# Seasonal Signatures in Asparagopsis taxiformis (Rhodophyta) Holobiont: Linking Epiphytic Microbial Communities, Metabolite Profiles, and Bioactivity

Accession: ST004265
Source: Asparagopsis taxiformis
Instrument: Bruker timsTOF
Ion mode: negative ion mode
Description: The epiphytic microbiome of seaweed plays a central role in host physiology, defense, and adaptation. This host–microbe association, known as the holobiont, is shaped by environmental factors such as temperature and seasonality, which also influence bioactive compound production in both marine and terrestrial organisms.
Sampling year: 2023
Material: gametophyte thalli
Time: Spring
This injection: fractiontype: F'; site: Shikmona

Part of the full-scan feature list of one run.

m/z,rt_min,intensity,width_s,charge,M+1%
180.842,0.42,2.0e4,10,-,-
136.924,0.42,1.6e4,8,-,-
138.922,0.42,1.3e4,9,-,-
180.914,0.42,1.0e4,7,-,-
274.822,0.45,1.5e5,5,-,-
276.821,0.45,1.5e5,5,-,-
177.870,0.45,1.3e5,5,-,-
175.872,0.45,6.1e4,5,-,-
179.868,0.45,5.6e4,5,-,-
272.825,0.45,5.3e4,5,-,-
278.818,0.45,5.0e4,5,-,-
259.794,0.45,3.3e4,5,-,-
257.796,0.45,3.1e4,5,-,-
118.999,0.45,2.8e4,7,-,-
137.009,0.45,2.0e4,7,-,-
178.844,0.45,1.9e4,10,-,-
222.925,0.45,1.7e4,7,-,-
100.988,0.45,1.6e4,10,-,-
246.908,0.45,7.4e3,8,-,-
244.909,0.45,7.2e3,8,-,-
182.825,0.49,2.4e5,7,-,-
344.763,0.49,1.4e5,5,-,-
342.765,0.49,1.4e5,5,-,-
180.827,0.49,1.2e5,7,-,-
184.823,0.49,1.2e5,7,-,-
160.843,0.49,9.0e4,7,-,-
296.759,0.49,7.2e4,7,-,-
298.757,0.49,7.1e4,7,-,-
340.767,0.49,4.7e4,5,-,-
284.735,0.49,4.4e4,8,-,-
162.841,0.49,4.3e4,7,-,-
158.845,0.49,4.3e4,7,-,-
201.991,0.49,3.6e4,7,-,-
199.993,0.49,3.6e4,7,-,-
281.776,0.49,3.5e4,7,-,-
222.907,0.49,3.5e4,7,-,-
281.917,0.49,3.4e4,7,-,-
279.778,0.49,3.3e4,7,-,-
220.909,0.49,3.3e4,7,-,-
342.829,0.49,2.6e4,5,-,-
204.897,0.49,2.6e4,5,-,-
202.898,0.49,2.5e4,5,-,-
300.755,0.49,2.2e4,7,-,-
270.844,0.49,2.1e4,5,-,-
279.919,0.49,1.7e4,7,-,-
340.831,0.49,1.5e4,5,-,-
218.890,0.49,1.5e4,5,-,-
142.917,0.49,1.4e4,13,-,-
116.983,0.49,1.3e4,9,-,-
190.917,0.49,1.2e4,7,-,-
110.976,0.49,1.1e4,5,-,-
198.886,0.49,1.1e4,5,-,-
103.004,0.49,9.1e3,9,-,-
196.889,0.49,9.0e3,7,-,-
216.892,0.49,8.3e3,7,-,-
162.920,0.49,8.1e3,7,-,-
240.918,0.49,6.7e3,7,-,-
238.920,0.49,6.6e3,7,-,-
268.895,0.49,6.4e3,7,-,-
172.843,0.51,1.7e7,7,1,1
170.845,0.51,8.8e6,7,1,1
216.833,0.51,6.6e6,7,1,2
214.835,0.51,3.4e6,7,1,2
262.839,0.51,1.6e6,7,1,3
260.841,0.51,7.8e5,7,1,3
244.828,0.51,4.9e5,7,-,-
242.830,0.51,2.4e5,7,-,-
246.826,0.51,2.3e5,7,-,-
220.830,0.51,2.3e5,7,-,-
324.754,0.51,1.6e5,7,-,-
326.752,0.51,1.6e5,7,-,-
420.779,0.51,1.4e5,7,-,-
418.781,0.51,1.4e5,7,-,-
128.893,0.51,1.4e5,7,-,-
434.673,0.51,1.3e5,7,-,-
490.663,0.51,1.1e5,7,-,-
126.896,0.51,1.0e5,5,-,-
264.820,0.51,9.6e4,5,-,-
488.666,0.51,8.5e4,7,-,-
508.674,0.51,8.1e4,7,-,-
346.737,0.51,7.2e4,7,-,-
348.735,0.51,6.9e4,7,-,-
492.661,0.51,6.8e4,7,-,-
218.849,0.51,6.4e4,7,-,-
340.750,0.51,5.0e4,5,-,-
322.757,0.51,5.0e4,7,-,-
342.748,0.51,4.9e4,5,-,-
328.750,0.51,4.8e4,7,-,-
346.760,0.51,4.8e4,7,-,-
416.783,0.51,4.7e4,7,-,-
422.777,0.51,4.6e4,7,-,-
486.668,0.51,4.1e4,7,-,-
290.816,0.51,3.8e4,5,-,-
344.741,0.51,3.7e4,5,-,-
308.827,0.51,3.7e4,7,-,-
292.814,0.51,3.5e4,5,-,-
310.825,0.51,3.4e4,7,-,-
130.891,0.51,3.3e4,7,-,-
401.784,0.51,3.0e4,7,-,-
220.847,0.51,2.8e4,7,-,-
364.814,0.51,2.7e4,7,-,-
399.786,0.51,2.6e4,7,-,-
286.739,0.51,2.6e4,9,-,-
348.754,0.51,2.5e4,9,-,-
101.097,0.51,2.4e4,5,-,-
350.733,0.51,2.3e4,7,-,-
294.762,0.51,2.2e4,9,-,-
350.752,0.51,2.1e4,7,-,-
192.896,0.51,1.9e4,7,-,-
268.828,0.51,1.9e4,7,-,-
190.898,0.51,1.8e4,7,-,-
318.741,0.51,1.8e4,5,-,-
338.752,0.51,1.8e4,7,-,-
366.812,0.51,1.8e4,7,-,-
320.739,0.51,1.8e4,5,-,-
320.844,0.51,1.7e4,7,-,-
302.834,0.51,1.7e4,7,-,-
166.917,0.51,1.6e4,7,-,-
221.923,0.51,1.6e4,7,-,-
322.842,0.51,1.6e4,7,-,-
164.920,0.51,1.6e4,7,-,-
204.914,0.51,1.5e4,7,-,-
206.912,0.51,1.5e4,9,-,-
250.754,0.51,1.5e4,5,-,-
219.925,0.51,1.5e4,7,-,-
400.770,0.51,1.4e4,7,-,-
252.752,0.51,1.4e4,5,-,-
270.826,0.51,1.4e4,7,-,-
402.768,0.51,1.3e4,7,-,-
115.004,0.51,1.2e4,9,-,-
288.737,0.51,1.2e4,9,-,-
194.912,0.51,1.2e4,7,-,-
362.815,0.51,1.2e4,7,-,-
266.830,0.51,1.1e4,7,-,-
173.082,0.51,1.1e4,5,-,-
181.054,0.51,1.0e4,5,-,-
574.585,0.51,1.0e4,5,-,-
464.730,0.51,1.0e4,7,-,-
266.819,0.51,9.9e3,5,-,-
300.836,0.51,9.8e3,7,-,-
397.788,0.51,9.7e3,7,-,-
240.901,0.51,9.3e3,5,-,-
191.931,0.51,9.0e3,7,-,-
403.782,0.51,9.0e3,7,-,-
392.748,0.51,8.9e3,9,-,-
192.915,0.51,8.8e3,7,-,-
150.922,0.51,8.8e3,7,-,-
178.917,0.51,8.5e3,7,-,-
176.919,0.51,8.4e3,9,-,-
148.924,0.51,8.2e3,7,-,-
318.847,0.51,7.8e3,7,-,-
112.987,0.51,7.8e3,9,-,-
118.912,0.51,7.3e3,9,-,-
120.910,0.51,7.2e3,9,-,-
134.994,0.51,6.4e3,5,-,-
404.765,0.51,6.1e3,7,-,-
234.907,0.51,5.1e3,7,-,-
392.725,0.51,4.8e3,7,-,-
284.823,0.54,3.0e4,7,-,-
332.728,0.54,1.8e4,7,-,-
334.726,0.54,1.8e4,7,-,-
390.750,0.54,1.8e4,9,-,-
282.825,0.54,1.5e4,7,-,-
286.821,0.54,1.5e4,5,-,-
444.626,0.54,1.4e4,7,-,-
468.765,0.54,1.4e4,7,-,-
238.876,0.54,1.3e4,7,-,-
240.833,0.54,1.2e4,5,-,-
140.919,0.54,1.1e4,13,-,-
388.752,0.54,9.7e3,9,-,-
228.833,0.54,9.4e3,9,-,-
394.724,0.54,7.4e3,9,-,-
116.929,0.54,6.3e3,5,-,-
396.722,0.54,5.5e3,5,-,-
126.905,0.57,2.4e6,9,-,-
230.811,0.57,3.1e4,7,-,-
228.814,0.57,3.1e4,7,-,-
466.767,0.57,2.6e4,9,-,-
236.908,0.57,1.6e4,11,-,-
238.906,0.57,1.6e4,9,-,-
278.717,0.57,1.6e4,7,-,-
280.714,0.57,1.6e4,7,-,-
216.801,0.57,1.3e4,7,-,-
464.769,0.57,1.2e4,9,-,-
247.979,0.57,1.1e4,6,-,-
258.811,0.57,1.1e4,6,-,-
447.772,0.57,7.6e3,9,-,-
218.799,0.57,7.0e3,6,-,-
214.803,0.57,6.8e3,6,-,-
380.714,0.60,7.5e5,15,-,-
276.800,0.60,1.1e5,25,-,-
271.844,0.60,1.9e4,7,-,-
188.906,0.60,1.4e4,33,-,-
392.661,0.60,7.6e3,9,-,-
186.956,0.60,5.0e3,9,-,-
217.003,0.63,2.5e5,19,1,7
174.993,0.63,5.4e4,13,1,4
374.993,0.63,1.6e4,12,-,-
173.014,0.63,1.2e4,22,-,-
202.988,0.63,1.2e4,13,-,-
